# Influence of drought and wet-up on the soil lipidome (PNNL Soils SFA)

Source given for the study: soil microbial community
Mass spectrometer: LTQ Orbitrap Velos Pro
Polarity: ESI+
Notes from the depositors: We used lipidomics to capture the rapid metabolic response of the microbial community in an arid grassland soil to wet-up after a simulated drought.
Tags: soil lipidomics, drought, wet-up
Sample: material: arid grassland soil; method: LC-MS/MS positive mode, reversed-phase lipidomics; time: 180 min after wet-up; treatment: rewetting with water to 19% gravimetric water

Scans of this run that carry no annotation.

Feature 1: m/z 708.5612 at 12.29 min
| m/z | rel. int. |
|---|---|
| 690.6169 | 100 |
| 689.8348 | 15 |
| 640.2923 | 13 |
| 691.6033 | 13 |
| 672.5734 | 11 |
| 663.4802 | 8 |
| 650.5040 | 7 |
| 652.3664 | 5 |
| 673.5056 | 4 |
| 680.5552 | 4 |
| 649.6914 | 4 |
| 322.1728 | 3 |
| 584.3940 | 2 |
| 664.5962 | 2 |
| 638.8047 | 2 |
| 606.1539 | 2 |
| 568.3505 | 2 |
| 662.6812 | 2 |
| 676.5826 | 2 |

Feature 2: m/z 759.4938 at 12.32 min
| m/z | rel. int. |
|---|---|
| 485.2498 | 100 |
| 257.1505 | 28 |
| 741.6025 | 27 |
| 553.2893 | 23 |
| 349.2197 | 15 |
| 701.5931 | 10 |
| 740.8004 | 9 |
| 623.5300 | 5 |
| 567.3671 | 5 |
| 275.1553 | 5 |
| 210.9660 | 4 |
| 723.6014 | 4 |
| 683.6260 | 4 |
| 541.2337 | 3 |
| 485.9077 | 3 |
| 691.5221 | 3 |
| 703.4518 | 3 |
| 665.6935 | 3 |
| 467.3472 | 2 |

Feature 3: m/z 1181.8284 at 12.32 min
| m/z | rel. int. |
|---|---|
| 1163.8090 | 100 |
| 1137.8881 | 14 |
| 1149.7729 | 14 |
| 662.4165 | 13 |
| 1145.8279 | 13 |
| 1123.7495 | 13 |
| 1164.9794 | 9 |
| 661.3791 | 8 |
| 676.6212 | 8 |
| 1119.8590 | 6 |
| 1122.0425 | 6 |
| 675.4786 | 5 |
| 1107.1871 | 5 |
| 1113.7511 | 4 |
| 877.5460 | 4 |
| 1096.6005 | 3 |
| 704.5160 | 3 |
| 657.5187 | 3 |
| 658.3926 | 3 |
| 581.4513 | 3 |
| 775.4387 | 3 |
| 925.6298 | 3 |

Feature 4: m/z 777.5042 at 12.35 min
| m/z | rel. int. |
|---|---|
| 759.6303 | 100 |
| 758.8220 | 19 |
| 349.3223 | 13 |
| 741.6168 | 9 |
| 351.3815 | 6 |
| 709.4863 | 6 |
| 623.5844 | 6 |
| 719.4551 | 5 |
| 703.5363 | 5 |
| 653.4611 | 5 |
| 721.5574 | 5 |
| 760.6390 | 4 |
| 347.2451 | 4 |
| 557.3802 | 3 |
| 485.3749 | 3 |
| 717.6704 | 2 |
| 731.7710 | 2 |
| 667.5595 | 2 |
| 742.6614 | 2 |
| 605.6248 | 2 |

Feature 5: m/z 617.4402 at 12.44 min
| m/z | rel. int. |
|---|---|
| 176.9916 | 100 |
| 599.4927 | 41 |
| 144.9712 | 11 |
| 549.3658 | 11 |
| 251.0425 | 6 |
| 581.5105 | 4 |
| 543.4828 | 4 |
| 493.2902 | 3 |
| 423.3035 | 3 |
| 561.3989 | 2 |
| 598.5222 | 2 |
| 600.5543 | 2 |

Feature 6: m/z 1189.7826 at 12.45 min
| m/z | rel. int. |
|---|---|
| 927.7152 | 100 |
| 1171.7750 | 78 |
| 1153.8472 | 14 |
| 927.0692 | 13 |
| 828.7367 | 10 |
| 909.7070 | 9 |
| 1120.7817 | 6 |
| 1131.8079 | 5 |
| 1157.9025 | 5 |
| 810.5920 | 5 |
| 1172.8676 | 5 |
| 1145.8478 | 5 |
| 1045.1813 | 3 |
| 1135.4639 | 3 |
| 777.5255 | 3 |
| 929.5246 | 3 |
| 928.5220 | 3 |
| 1121.7872 | 3 |
| 1029.7429 | 3 |
| 1129.9431 | 3 |
| 1158.8959 | 3 |
| 1113.7119 | 2 |

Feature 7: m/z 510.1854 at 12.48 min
| m/z | rel. int. |
|---|---|
| 461.1560 | 100 |
| 237.0818 | 13 |
| 239.0626 | 12 |
| 460.5063 | 8 |
| 238.0946 | 5 |
| 492.4747 | 2 |

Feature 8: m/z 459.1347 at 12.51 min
| m/z | rel. int. |
|---|---|
| 237.0789 | 100 |
| 163.0604 | 20 |
| 221.0843 | 12 |
| 355.0697 | 10 |
| 281.0508 | 7 |
| 266.9989 | 3 |
| 149.0447 | 3 |
| 285.0091 | 3 |
| 299.0614 | 2 |

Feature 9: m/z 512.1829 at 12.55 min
| m/z | rel. int. |
|---|---|
| 463.1371 | 100 |
| 239.0032 | 13 |
| 462.4232 | 12 |
| 494.4609 | 7 |
| 237.1182 | 5 |
| 241.0149 | 5 |
| 240.0022 | 5 |
| 238.0180 | 4 |
| 461.1873 | 2 |

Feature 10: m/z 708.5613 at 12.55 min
| m/z | rel. int. |
|---|---|
| 690.6119 | 100 |
| 689.6703 | 19 |
| 672.6313 | 14 |
| 691.5286 | 12 |
| 650.5209 | 10 |
| 640.4060 | 8 |
| 673.5669 | 5 |
| 663.6230 | 5 |
| 652.4620 | 4 |
| 548.5295 | 4 |
| 676.4618 | 4 |
| 671.7164 | 3 |
| 649.6193 | 3 |
| 664.6048 | 3 |
| 680.6299 | 2 |
| 428.4401 | 2 |
| 639.5240 | 2 |
| 606.4859 | 2 |
| 679.8195 | 2 |
| 584.4561 | 2 |
| 645.5107 | 2 |
| 624.5383 | 2 |

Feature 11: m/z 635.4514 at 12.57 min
| m/z | rel. int. |
|---|---|
| 617.4988 | 100 |
| 567.4390 | 32 |
| 618.4085 | 15 |
| 599.5457 | 10 |
| 511.3554 | 10 |
| 579.4958 | 7 |
| 549.4936 | 5 |
| 533.4176 | 5 |
| 499.3877 | 5 |
| 547.5067 | 4 |
| 589.5484 | 4 |
| 577.4760 | 4 |
| 509.3592 | 4 |
| 565.4332 | 4 |
| 591.4270 | 3 |
| 603.5234 | 3 |
| 551.3919 | 3 |
| 495.4197 | 3 |
| 409.3216 | 3 |
| 566.4595 | 3 |
| 431.2934 | 3 |
| 593.4240 | 3 |

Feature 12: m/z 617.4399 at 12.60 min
| m/z | rel. int. |
|---|---|
| 176.9993 | 100 |
| 144.9584 | 13 |
| 251.0769 | 10 |
| 599.5126 | 4 |
| 543.4673 | 4 |
| 423.3954 | 2 |

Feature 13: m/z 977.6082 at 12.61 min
| m/z | rel. int. |
|---|---|
| 906.5913 | 100 |
| 513.2899 | 87 |
| 959.7365 | 51 |
| 949.6757 | 47 |
| 775.5326 | 33 |
| 888.6177 | 27 |
| 582.3337 | 27 |
| 628.5139 | 25 |
| 793.4867 | 25 |
| 424.2010 | 18 |
| 646.4490 | 17 |
| 311.1110 | 14 |
| 465.3794 | 13 |
| 283.1010 | 9 |
| 892.6248 | 7 |
| 483.4374 | 6 |
| 958.9768 | 6 |
| 495.4285 | 6 |
| 527.3214 | 5 |
| 830.6492 | 5 |
| 944.8000 | 3 |
| 513.9873 | 3 |

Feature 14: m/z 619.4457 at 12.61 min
| m/z | rel. int. |
|---|---|
| 177.0543 | 100 |
| 178.0576 | 63 |
| 619.4464 | 40 |
| 179.0596 | 18 |
| 145.0281 | 8 |
| 146.0315 | 5 |
| 195.0647 | 2 |

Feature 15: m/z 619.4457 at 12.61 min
| m/z | rel. int. |
|---|---|
| 177.0029 | 100 |
| 178.0135 | 59 |
| 601.5263 | 35 |
| 178.9989 | 18 |
| 251.0699 | 17 |
| 144.9667 | 14 |
| 252.0507 | 13 |
| 145.9665 | 7 |
| 495.3685 | 6 |
| 551.4533 | 5 |
| 545.4574 | 5 |
| 424.4223 | 4 |
| 563.4791 | 4 |
| 343.1978 | 4 |
| 600.7673 | 4 |
| 253.0663 | 3 |
| 147.0415 | 2 |
| 583.5567 | 2 |
| 425.3630 | 2 |

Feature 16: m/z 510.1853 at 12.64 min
| m/z | rel. int. |
|---|---|
| 461.1368 | 100 |
| 237.0102 | 14 |
| 238.9838 | 12 |
| 460.3047 | 6 |
| 237.9996 | 5 |
| 313.1200 | 3 |

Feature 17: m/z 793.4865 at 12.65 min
| m/z | rel. int. |
|---|---|
| 775.5281 | 100 |
| 617.4487 | 100 |
| 176.9777 | 91 |
| 311.0461 | 31 |
| 669.4670 | 14 |
| 719.5931 | 13 |
| 733.5783 | 12 |
| 353.1106 | 11 |
| 757.5880 | 11 |
| 599.4736 | 8 |
| 737.4208 | 8 |
| 659.5397 | 7 |
| 725.4386 | 7 |
| 427.2852 | 5 |
| 776.5857 | 5 |
| 735.6590 | 5 |
| 761.6523 | 4 |
| 251.0744 | 4 |
| 409.0811 | 4 |
| 765.4911 | 4 |
| 285.0769 | 4 |
| 677.5367 | 3 |

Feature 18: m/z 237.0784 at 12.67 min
| m/z | rel. int. |
|---|---|
| 219.1660 | 100 |
| 181.0071 | 48 |
| 137.1562 | 19 |
| 191.1432 | 15 |
| 121.1085 | 14 |
| 201.0677 | 13 |
| 217.0060 | 13 |
| 208.9212 | 11 |
| 193.1570 | 9 |
| 223.0752 | 8 |
| 182.1117 | 5 |

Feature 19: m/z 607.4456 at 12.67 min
| m/z | rel. int. |
|---|---|
| 549.4138 | 100 |
| 589.5267 | 63 |
| 588.5355 | 22 |
| 352.3049 | 11 |
| 353.2923 | 8 |
| 551.3866 | 4 |
| 571.5904 | 4 |
| 481.4028 | 3 |
| 334.2488 | 3 |
| 590.3817 | 3 |

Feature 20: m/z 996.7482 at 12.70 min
| m/z | rel. int. |
|---|---|
| 978.6398 | 100 |
| 979.8382 | 20 |
| 960.7937 | 18 |
| 964.6117 | 17 |
| 961.7322 | 12 |
| 910.6365 | 9 |
| 700.1720 | 8 |
| 278.1852 | 7 |
| 938.6374 | 7 |
| 927.6412 | 7 |
| 718.3360 | 7 |
| 717.2384 | 6 |
| 856.7316 | 6 |
| 672.7765 | 6 |
| 883.7795 | 6 |
| 908.7134 | 5 |
| 928.6299 | 5 |
| 951.8530 | 5 |
| 704.5925 | 5 |
| 665.4926 | 5 |
| 968.7125 | 5 |
| 894.6937 | 5 |

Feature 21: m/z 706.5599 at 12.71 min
| m/z | rel. int. |
|---|---|
| 688.6190 | 100 |
| 687.6620 | 74 |
| 670.6583 | 11 |
| 427.4032 | 8 |
| 689.6447 | 7 |
| 669.6110 | 6 |
| 671.6986 | 6 |

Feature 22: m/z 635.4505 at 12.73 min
| m/z | rel. int. |
|---|---|
| 617.6175 | 100 |
| 567.4037 | 22 |
| 618.5609 | 10 |
| 599.5884 | 9 |
| 616.9934 | 5 |
| 577.5824 | 5 |
| 579.5116 | 5 |
| 565.3051 | 5 |
| 589.4173 | 5 |
| 511.4163 | 4 |
| 549.3991 | 4 |
| 308.3657 | 4 |
| 499.4698 | 3 |
| 431.4229 | 3 |
| 551.5190 | 3 |
| 591.4211 | 3 |
| 627.0339 | 3 |
| 443.3188 | 3 |
| 479.4139 | 3 |
| 510.4889 | 2 |
| 575.4912 | 2 |
| 581.9221 | 2 |

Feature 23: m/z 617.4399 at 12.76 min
| m/z | rel. int. |
|---|---|
| 177.0076 | 100 |
| 145.0087 | 13 |
| 251.0386 | 10 |
| 599.4971 | 8 |
| 543.4976 | 4 |
| 423.5075 | 2 |

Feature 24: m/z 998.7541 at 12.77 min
| m/z | rel. int. |
|---|---|
| 980.8071 | 100 |
| 979.8098 | 44 |
| 981.8008 | 14 |
| 962.8822 | 10 |
| 966.7996 | 9 |
| 930.6555 | 8 |
| 962.1921 | 7 |
| 970.7639 | 7 |
| 720.4810 | 6 |
| 953.0333 | 5 |
| 922.9345 | 5 |
| 938.8095 | 5 |
| 940.8900 | 5 |
| 955.8219 | 5 |
| 954.3632 | 5 |
| 963.8077 | 5 |
| 900.9395 | 5 |
| 719.5845 | 4 |
| 929.5753 | 4 |
| 967.7790 | 4 |
| 914.5448 | 4 |
| 944.8132 | 4 |

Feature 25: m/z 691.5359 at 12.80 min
| m/z | rel. int. |
|---|---|
| 578.4978 | 100 |
| 592.4812 | 38 |
| 673.6021 | 37 |
| 560.4583 | 18 |
| 461.3720 | 12 |
| 231.1217 | 11 |
| 672.7781 | 10 |
| 344.2725 | 9 |
| 574.5185 | 6 |
| 663.4754 | 5 |
| 577.5071 | 5 |
| 655.5656 | 4 |
| 245.1591 | 4 |
| 358.3068 | 3 |
| 447.3964 | 3 |
| 479.4114 | 3 |
| 550.5154 | 3 |
| 623.4180 | 3 |
| 674.5598 | 2 |
| 213.1114 | 2 |
| 633.5236 | 2 |

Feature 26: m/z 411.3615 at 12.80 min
| m/z | rel. int. |
|---|---|
| 393.2678 | 100 |
| 289.0811 | 33 |
| 355.1394 | 23 |
| 392.2895 | 11 |
| 270.9929 | 7 |
| 341.2324 | 7 |
| 275.2291 | 6 |
| 327.1127 | 6 |
| 375.3521 | 5 |
| 383.2718 | 5 |
| 394.3842 | 4 |
| 163.0755 | 4 |
| 157.0789 | 4 |
| 285.2515 | 4 |
| 343.1586 | 4 |
| 253.0608 | 4 |
| 319.2491 | 4 |
| 287.1677 | 4 |
| 273.1676 | 4 |
| 351.3131 | 4 |
| 191.1348 | 3 |
| 299.2514 | 3 |

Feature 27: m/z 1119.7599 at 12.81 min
| m/z | rel. int. |
|---|---|
| 571.3838 | 100 |
| 1101.8108 | 18 |
| 1083.9673 | 5 |
| 503.2933 | 4 |
| 553.4182 | 2 |

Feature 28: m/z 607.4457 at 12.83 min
| m/z | rel. int. |
|---|---|
| 549.4010 | 100 |
| 589.4875 | 23 |
| 548.7911 | 13 |
| 588.4617 | 6 |
| 481.3607 | 3 |
| 550.0472 | 3 |
| 352.2921 | 2 |
| 353.3051 | 2 |

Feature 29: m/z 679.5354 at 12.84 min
| m/z | rel. int. |
|---|---|
| 566.4702 | 100 |
| 548.4691 | 14 |
| 661.6030 | 12 |
| 245.1745 | 12 |
| 358.3047 | 9 |
| 435.4098 | 7 |
| 651.5334 | 5 |
| 660.7664 | 4 |
| 567.1307 | 3 |
| 227.1704 | 3 |
| 538.5789 | 2 |

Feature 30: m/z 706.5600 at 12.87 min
| m/z | rel. int. |
|---|---|
| 688.5682 | 100 |
| 687.6051 | 53 |
| 670.6546 | 10 |
| 689.5135 | 10 |
| 669.6438 | 5 |
| 671.7523 | 5 |
| 593.6127 | 4 |
| 638.4638 | 4 |
| 427.4363 | 3 |
| 647.7313 | 3 |
| 565.5443 | 3 |
| 660.5492 | 3 |
| 509.3809 | 3 |
| 441.3121 | 3 |
| 481.4025 | 2 |
| 452.3461 | 2 |
| 411.3766 | 2 |
| 678.6744 | 2 |
| 592.9891 | 2 |
| 637.5413 | 2 |
| 429.3774 | 2 |
| 648.5341 | 2 |

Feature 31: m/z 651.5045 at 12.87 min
| m/z | rel. int. |
|---|---|
| 538.4011 | 100 |
| 449.4095 | 24 |
| 520.4498 | 15 |
| 633.5583 | 10 |
| 316.2264 | 8 |
| 203.1006 | 7 |
| 623.5007 | 4 |
| 583.5113 | 2 |

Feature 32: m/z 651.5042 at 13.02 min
| m/z | rel. int. |
|---|---|
| 538.4242 | 100 |
| 449.3854 | 25 |
| 520.4413 | 14 |
| 633.5751 | 13 |
| 316.2076 | 8 |
| 203.0832 | 7 |
| 583.3950 | 7 |
| 623.5755 | 4 |
| 421.4184 | 2 |

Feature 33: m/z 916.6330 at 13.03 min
| m/z | rel. int. |
|---|---|
| 445.2940 | 100 |
| 827.5663 | 24 |
| 427.2835 | 16 |
| 809.5556 | 15 |
| 303.1944 | 12 |
| 183.1375 | 11 |
| 321.2057 | 10 |
| 791.5458 | 10 |
| 557.3829 | 9 |
| 179.1066 | 8 |
| 243.1584 | 8 |
| 271.1894 | 7 |
| 916.6443 | 7 |
| 539.3704 | 6 |
| 199.1323 | 6 |
| 181.1218 | 6 |
| 165.1268 | 6 |
| 261.1848 | 4 |
| 773.5318 | 4 |
| 155.1064 | 4 |
| 515.3358 | 4 |
| 123.0804 | 4 |

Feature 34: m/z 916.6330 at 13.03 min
| m/z | rel. int. |
|---|---|
| 827.5899 | 100 |
| 845.5623 | 89 |
| 898.5956 | 17 |
| 445.2932 | 7 |
| 846.4904 | 4 |
| 557.3861 | 3 |
| 880.6222 | 3 |
| 899.6736 | 2 |
| 809.6671 | 2 |
| 847.5237 | 2 |

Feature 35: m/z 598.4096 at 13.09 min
| m/z | rel. int. |
|---|---|
| 581.3813 | 100 |
| 580.5181 | 89 |
| 513.2011 | 78 |
| 411.2209 | 35 |
| 461.2696 | 30 |
| 393.1917 | 22 |
| 479.3209 | 20 |
| 579.6325 | 16 |
| 343.1032 | 13 |
| 563.5485 | 13 |
| 332.2012 | 12 |
| 443.2861 | 11 |
| 562.6923 | 9 |
| 495.2541 | 8 |
| 417.3767 | 8 |
| 537.4535 | 7 |
| 516.5699 | 5 |
| 435.3025 | 5 |
| 445.2492 | 5 |
| 447.3582 | 4 |
| 513.8652 | 4 |
| 135.0749 | 4 |

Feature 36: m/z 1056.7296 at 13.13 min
| m/z | rel. int. |
|---|---|
| 661.3779 | 100 |
| 643.3707 | 39 |
| 1038.7756 | 35 |
| 891.7260 | 6 |
| 592.4706 | 5 |
| 625.3610 | 3 |
| 679.4985 | 3 |
| 675.4512 | 2 |

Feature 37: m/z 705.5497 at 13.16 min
| m/z | rel. int. |
|---|---|
| 592.4020 | 100 |
| 687.5470 | 21 |
| 245.1125 | 13 |
| 574.5151 | 13 |
| 461.3738 | 9 |
| 358.2545 | 8 |
| 686.5665 | 5 |
| 677.6033 | 3 |
| 564.4830 | 3 |
| 669.5592 | 3 |
| 227.0964 | 3 |
| 479.3373 | 2 |
| 593.1137 | 2 |

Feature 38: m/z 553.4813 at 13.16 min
| m/z | rel. int. |
|---|---|
| 535.4893 | 100 |
| 461.4327 | 50 |
| 485.2698 | 27 |
| 443.4290 | 9 |
| 534.8768 | 9 |
| 247.1494 | 6 |
| 349.1719 | 5 |
| 427.2809 | 5 |
| 441.2275 | 4 |
| 497.3609 | 4 |
| 467.4154 | 3 |
| 429.2734 | 3 |
| 536.4665 | 3 |
| 517.4399 | 3 |
| 373.3337 | 3 |
| 483.3847 | 2 |
| 281.1130 | 2 |

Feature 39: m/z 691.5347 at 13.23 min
| m/z | rel. int. |
|---|---|
| 592.4399 | 100 |
| 673.5476 | 19 |
| 385.3828 | 15 |
| 574.4690 | 14 |
| 475.4002 | 10 |
| 578.5255 | 8 |
| 217.0943 | 8 |
| 330.1913 | 7 |
| 672.5942 | 5 |
| 663.5241 | 4 |
| 593.1854 | 3 |
| 213.1133 | 3 |
| 655.5527 | 2 |
| 633.3973 | 2 |

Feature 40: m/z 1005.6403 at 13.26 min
| m/z | rel. int. |
|---|---|
| 892.6915 | 100 |
| 555.3696 | 34 |
| 987.8015 | 19 |
| 779.5066 | 16 |
| 977.7897 | 14 |
| 892.0731 | 12 |
| 761.5756 | 11 |
| 874.6609 | 9 |
| 614.4998 | 9 |
| 632.4371 | 7 |
| 424.2908 | 6 |
| 311.1205 | 4 |
| 987.0285 | 4 |
| 451.4921 | 3 |
| 537.3019 | 3 |
| 858.7581 | 2 |
| 469.3928 | 2 |

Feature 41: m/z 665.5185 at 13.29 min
| m/z | rel. int. |
|---|---|
| 552.5267 | 100 |
| 647.5966 | 49 |
| 566.4885 | 41 |
| 449.3785 | 18 |
| 534.5237 | 14 |
| 217.1086 | 14 |
| 330.2523 | 13 |
| 646.7957 | 12 |
| 401.4057 | 11 |
| 551.8737 | 9 |
| 580.5524 | 9 |
| 384.3546 | 8 |
| 609.4424 | 8 |
| 637.5421 | 7 |
| 548.5201 | 7 |
| 629.5615 | 6 |
| 597.4373 | 4 |
| 648.5709 | 3 |
| 467.4032 | 3 |
| 421.4096 | 3 |
| 607.4315 | 3 |
| 619.5692 | 2 |

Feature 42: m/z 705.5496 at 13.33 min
| m/z | rel. int. |
|---|---|
| 433.3780 | 100 |
| 461.3729 | 88 |
| 245.1856 | 36 |
| 199.1802 | 28 |
| 227.1751 | 15 |
| 164.0926 | 11 |
| 151.0612 | 9 |
| 132.1016 | 7 |
| 366.3008 | 6 |
| 348.2887 | 6 |
| 479.3817 | 5 |
| 200.1645 | 5 |
| 109.1010 | 3 |
| 155.1175 | 3 |
| 687.5762 | 3 |
| 95.0847 | 2 |
| 150.0773 | 2 |
| 478.4034 | 2 |

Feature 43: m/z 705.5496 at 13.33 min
| m/z | rel. int. |
|---|---|
| 592.4238 | 100 |
| 687.5623 | 25 |
| 245.1164 | 15 |
| 574.4501 | 14 |
| 358.2701 | 10 |
| 461.4068 | 9 |
| 686.5751 | 7 |
| 677.5560 | 4 |
| 669.5869 | 3 |
| 479.3418 | 3 |
| 227.1109 | 3 |
| 564.5291 | 3 |
| 593.1003 | 2 |
| 688.4603 | 2 |

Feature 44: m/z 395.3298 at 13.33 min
| m/z | rel. int. |
|---|---|
| 395.3330 | 100 |
| 377.3194 | 17 |
| 311.2364 | 10 |
| 159.1166 | 7 |
| 145.1009 | 6 |
| 147.1166 | 5 |
| 293.2260 | 4 |
| 269.2258 | 4 |
| 133.1009 | 4 |
| 269.1895 | 3 |
| 95.0850 | 3 |
| 109.1009 | 3 |
| 325.2514 | 3 |
| 307.2410 | 3 |
| 213.1634 | 3 |
| 173.1321 | 3 |
| 161.1322 | 3 |
| 251.1790 | 2 |
| 199.1476 | 2 |
| 241.1945 | 2 |
| 123.1165 | 2 |
| 253.1946 | 2 |

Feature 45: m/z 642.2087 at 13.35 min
| m/z | rel. int. |
|---|---|
| 355.0692 | 100 |
| 237.0787 | 47 |
| 281.0502 | 23 |
| 341.0169 | 22 |
| 223.0637 | 15 |
| 266.9985 | 15 |
| 283.2621 | 13 |
| 299.0595 | 11 |
| 285.0092 | 10 |
| 359.0234 | 7 |
| 429.0850 | 5 |
| 221.0832 | 5 |
| 371.0982 | 4 |
| 434.4307 | 4 |
| 624.4478 | 4 |
| 311.0990 | 4 |
| 415.0329 | 4 |
| 97.1012 | 4 |
| 196.9993 | 3 |
| 192.9624 | 3 |
| 134.9130 | 3 |
| 320.8621 | 3 |

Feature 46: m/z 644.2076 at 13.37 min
| m/z | rel. int. |
|---|---|
| 595.1443 | 100 |
| 626.4683 | 46 |
| 625.5439 | 34 |
| 609.0308 | 33 |
| 373.0516 | 30 |
| 357.1184 | 27 |
| 447.1141 | 24 |
| 355.0406 | 21 |
| 371.0570 | 20 |
| 594.2831 | 19 |
| 372.0754 | 15 |
| 356.0488 | 10 |
| 445.1387 | 9 |
| 222.9779 | 8 |
| 446.1196 | 8 |
| 224.9686 | 6 |
| 579.2957 | 6 |
| 615.5392 | 4 |
| 607.4970 | 4 |
| 627.4301 | 4 |
| 564.5690 | 3 |
| 593.0267 | 3 |

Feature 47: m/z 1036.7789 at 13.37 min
| m/z | rel. int. |
|---|---|
| 1018.8064 | 100 |
| 1004.8350 | 20 |
| 1019.7266 | 16 |
| 1000.8266 | 14 |
| 978.9464 | 8 |
| 1008.7167 | 5 |
| 977.6634 | 4 |
| 793.8907 | 4 |
| 992.8329 | 4 |
| 1001.9481 | 3 |
| 982.9349 | 3 |
| 773.7996 | 3 |
| 968.7304 | 3 |
| 990.8713 | 3 |
| 918.9095 | 3 |
| 976.9681 | 3 |
| 993.9664 | 3 |
| 521.6000 | 3 |
| 960.9390 | 3 |
| 581.3107 | 3 |
| 659.6798 | 3 |
| 974.7831 | 3 |

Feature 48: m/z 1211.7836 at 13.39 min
| m/z | rel. int. |
|---|---|
| 1083.6863 | 100 |
| 936.7185 | 57 |
| 826.5040 | 44 |
| 713.5784 | 21 |
| 1193.9034 | 19 |
| 823.6623 | 16 |
| 536.3644 | 14 |
| 676.5664 | 9 |
| 936.0024 | 9 |
| 822.9641 | 5 |
| 1175.8798 | 3 |
| 1179.8164 | 3 |
| 712.9258 | 2 |
| 827.4127 | 2 |
| 499.4495 | 2 |

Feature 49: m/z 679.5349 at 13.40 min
| m/z | rel. int. |
|---|---|
| 580.4387 | 100 |
| 562.4703 | 13 |
| 231.1227 | 11 |
| 344.2516 | 9 |
| 661.5787 | 8 |
| 449.3990 | 8 |
| 566.4606 | 6 |
| 651.4950 | 5 |
| 660.7901 | 3 |
| 227.1154 | 3 |
| 552.5115 | 3 |
| 581.1094 | 3 |
| 467.3473 | 2 |

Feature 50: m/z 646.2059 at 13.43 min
| m/z | rel. int. |
|---|---|
| 597.1437 | 100 |
| 628.5248 | 73 |
| 373.0488 | 32 |
| 627.5247 | 32 |
| 596.4728 | 27 |
| 357.0441 | 27 |
| 611.2510 | 23 |
| 375.0811 | 22 |
| 359.0740 | 18 |
| 449.0812 | 17 |
| 374.0851 | 15 |
| 381.4387 | 15 |
| 447.1324 | 14 |
| 610.5153 | 12 |
| 629.4959 | 12 |
| 448.1114 | 11 |
| 372.0829 | 9 |
| 355.0260 | 9 |
| 358.0797 | 9 |
| 581.2043 | 6 |
| 223.0721 | 6 |
| 609.5789 | 6 |

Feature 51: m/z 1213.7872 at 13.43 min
| m/z | rel. int. |
|---|---|
| 1085.7655 | 100 |
| 1195.9285 | 72 |
| 938.7047 | 71 |
| 937.7795 | 50 |
| 1084.9961 | 49 |
| 827.6918 | 36 |
| 828.6781 | 28 |
| 714.5964 | 22 |
| 825.6105 | 22 |
| 715.5656 | 15 |
| 824.6469 | 15 |
| 1177.9009 | 14 |
| 537.4120 | 14 |
| 536.3723 | 12 |
| 1084.0480 | 11 |
| 1181.9531 | 9 |
| 1145.9478 | 8 |
| 936.7743 | 8 |
| 1155.7495 | 7 |
| 677.5529 | 6 |
| 678.8077 | 5 |
| 538.4437 | 5 |

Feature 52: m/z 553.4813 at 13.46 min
| m/z | rel. int. |
|---|---|
| 535.4847 | 100 |
| 461.4997 | 51 |
| 536.4775 | 34 |
| 443.5114 | 8 |
| 485.3834 | 5 |
| 553.4747 | 5 |

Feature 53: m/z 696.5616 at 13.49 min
| m/z | rel. int. |
|---|---|
| 678.5612 | 100 |
| 679.4694 | 15 |
| 696.5688 | 14 |
| 660.5526 | 11 |
| 640.3976 | 11 |
| 680.3983 | 8 |
| 612.4157 | 5 |
| 516.4701 | 3 |
| 661.5563 | 3 |
| 641.3807 | 3 |
| 681.3925 | 3 |
| 638.5363 | 3 |
| 668.4167 | 3 |
| 613.3086 | 2 |
| 664.3828 | 2 |

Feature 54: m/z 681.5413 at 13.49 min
| m/z | rel. int. |
|---|---|
| 451.3792 | 100 |
| 450.3759 | 81 |
| 645.6281 | 74 |
| 423.3844 | 63 |
| 403.1488 | 63 |
| 422.3809 | 56 |
| 449.3725 | 27 |
| 421.3781 | 26 |
| 381.3833 | 25 |
| 231.1696 | 10 |
| 322.2111 | 8 |
| 421.2796 | 8 |
| 199.1802 | 7 |
| 185.1646 | 6 |
| 469.3892 | 6 |
| 232.1736 | 6 |
| 364.3584 | 6 |
| 100.1117 | 5 |
| 308.1946 | 5 |
| 227.1750 | 5 |
| 468.3820 | 4 |
| 209.1286 | 4 |

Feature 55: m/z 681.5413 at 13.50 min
| m/z | rel. int. |
|---|---|
| 582.5101 | 100 |
| 663.6124 | 48 |
| 581.5775 | 37 |
| 568.4941 | 34 |
| 564.5234 | 14 |
| 567.5213 | 12 |
| 563.5041 | 12 |
| 450.4355 | 11 |
| 645.6500 | 10 |
| 451.4139 | 9 |
| 580.7056 | 9 |
| 653.5217 | 8 |
| 662.5977 | 7 |
| 550.4796 | 6 |
| 403.1657 | 6 |
| 549.5140 | 6 |
| 449.4254 | 4 |
| 231.1024 | 4 |
| 566.6745 | 4 |
| 345.2291 | 3 |
| 534.3647 | 3 |
| 562.4548 | 3 |

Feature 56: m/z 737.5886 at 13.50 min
| m/z | rel. int. |
|---|---|
| 719.6044 | 100 |
| 718.7285 | 42 |
| 679.5922 | 22 |
| 701.5635 | 16 |
| 720.4711 | 11 |
| 669.3865 | 6 |
| 691.6405 | 6 |
| 692.6602 | 5 |
| 705.6083 | 4 |
| 677.6187 | 3 |
| 683.6130 | 3 |
| 411.3625 | 3 |
| 624.5102 | 3 |
| 681.4658 | 3 |
| 709.6143 | 3 |
| 702.5447 | 3 |
| 565.5273 | 2 |
| 439.3519 | 2 |
| 663.7493 | 2 |
| 668.3823 | 2 |
| 700.6093 | 2 |

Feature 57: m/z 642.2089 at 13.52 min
| m/z | rel. int. |
|---|---|
| 355.0690 | 100 |
| 237.0784 | 43 |
| 281.0503 | 26 |
| 266.9987 | 18 |
| 341.0181 | 16 |
| 223.0631 | 14 |
| 285.0073 | 13 |
| 299.0617 | 8 |
| 429.0899 | 7 |
| 359.0244 | 7 |
| 371.0983 | 6 |
| 149.0446 | 5 |
| 96.1175 | 4 |
| 175.2096 | 4 |
| 458.7212 | 4 |
| 151.8395 | 4 |
| 318.0217 | 4 |
| 152.9438 | 4 |
| 138.1388 | 3 |

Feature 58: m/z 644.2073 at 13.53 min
| m/z | rel. int. |
|---|---|
| 595.1708 | 100 |
| 373.0569 | 34 |
| 357.0225 | 25 |
| 626.4759 | 25 |
| 371.1393 | 22 |
| 447.1205 | 22 |
| 594.5308 | 17 |
| 355.0858 | 14 |
| 609.0988 | 12 |
| 356.0585 | 11 |
| 372.2622 | 10 |
| 445.2180 | 9 |
| 625.6918 | 8 |
| 446.2021 | 7 |
| 223.0524 | 6 |
| 579.1085 | 4 |
| 225.0293 | 4 |
| 627.3295 | 3 |
| 223.9650 | 3 |
| 593.5249 | 3 |
| 564.7387 | 2 |

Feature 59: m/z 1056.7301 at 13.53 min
| m/z | rel. int. |
|---|---|
| 661.4555 | 100 |
| 643.4204 | 39 |
| 1038.7721 | 26 |
| 592.4849 | 5 |
| 891.7473 | 5 |
| 625.4218 | 3 |
| 679.4960 | 2 |

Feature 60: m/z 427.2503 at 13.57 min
| m/z | rel. int. |
|---|---|
| 427.2502 | 100 |
| 247.0633 | 25 |
| 179.0008 | 20 |
| 194.9957 | 16 |
| 263.0580 | 13 |
| 261.0789 | 10 |
| 265.0737 | 8 |
| 279.0892 | 6 |
| 329.1412 | 5 |
| 210.9906 | 5 |
| 197.0112 | 4 |
| 164.9850 | 4 |
| 180.9800 | 4 |
| 277.0738 | 3 |
| 347.1520 | 3 |
| 279.0530 | 2 |
| 281.0689 | 2 |
| 345.1402 | 2 |
| 229.0011 | 1 |
| 196.9748 | 1 |
| 213.0061 | 1 |
| 295.0844 | 1 |

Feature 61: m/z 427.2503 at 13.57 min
| m/z | rel. int. |
|---|---|
| 260.9937 | 100 |
| 329.0757 | 99 |
| 246.9837 | 81 |
| 178.9150 | 53 |
| 409.3011 | 28 |
| 194.9118 | 16 |
| 278.9799 | 14 |
| 262.9644 | 14 |
| 347.1325 | 12 |
| 345.1174 | 11 |
| 277.0427 | 10 |
| 343.0736 | 7 |
| 371.1611 | 7 |
| 165.0445 | 6 |
| 411.2449 | 5 |
| 265.0978 | 5 |
| 223.0392 | 4 |
| 271.1227 | 4 |
| 381.3564 | 4 |
| 180.9059 | 3 |
| 391.2353 | 3 |

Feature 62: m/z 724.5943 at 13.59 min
| m/z | rel. int. |
|---|---|
| 231.1700 | 100 |
| 449.3729 | 92 |
| 421.3783 | 61 |
| 185.1646 | 23 |
| 213.1593 | 15 |
| 676.5623 | 15 |
| 578.5328 | 15 |
| 466.3996 | 14 |
| 132.1017 | 12 |
| 199.1799 | 10 |
| 186.1487 | 10 |
| 467.3831 | 10 |
| 227.1753 | 9 |
| 677.5651 | 8 |
| 520.4472 | 7 |
| 336.2896 | 6 |
| 184.0729 | 6 |
| 413.2747 | 6 |
| 577.5298 | 5 |
| 118.0858 | 4 |
| 403.3674 | 4 |
| 486.3421 | 3 |

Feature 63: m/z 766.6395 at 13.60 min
| m/z | rel. int. |
|---|---|
| 748.6769 | 100 |
| 679.5699 | 64 |
| 749.5734 | 25 |
| 708.7285 | 18 |
| 747.7863 | 17 |
| 730.6867 | 7 |
| 731.6801 | 7 |
| 734.5261 | 5 |
| 385.3355 | 4 |
| 690.6079 | 4 |
| 721.5740 | 4 |
| 722.6703 | 3 |
| 738.4438 | 3 |
| 712.7066 | 3 |
| 231.2241 | 3 |
| 677.9302 | 2 |
| 702.6323 | 2 |
| 692.8689 | 2 |
| 720.7360 | 2 |
| 706.7168 | 2 |
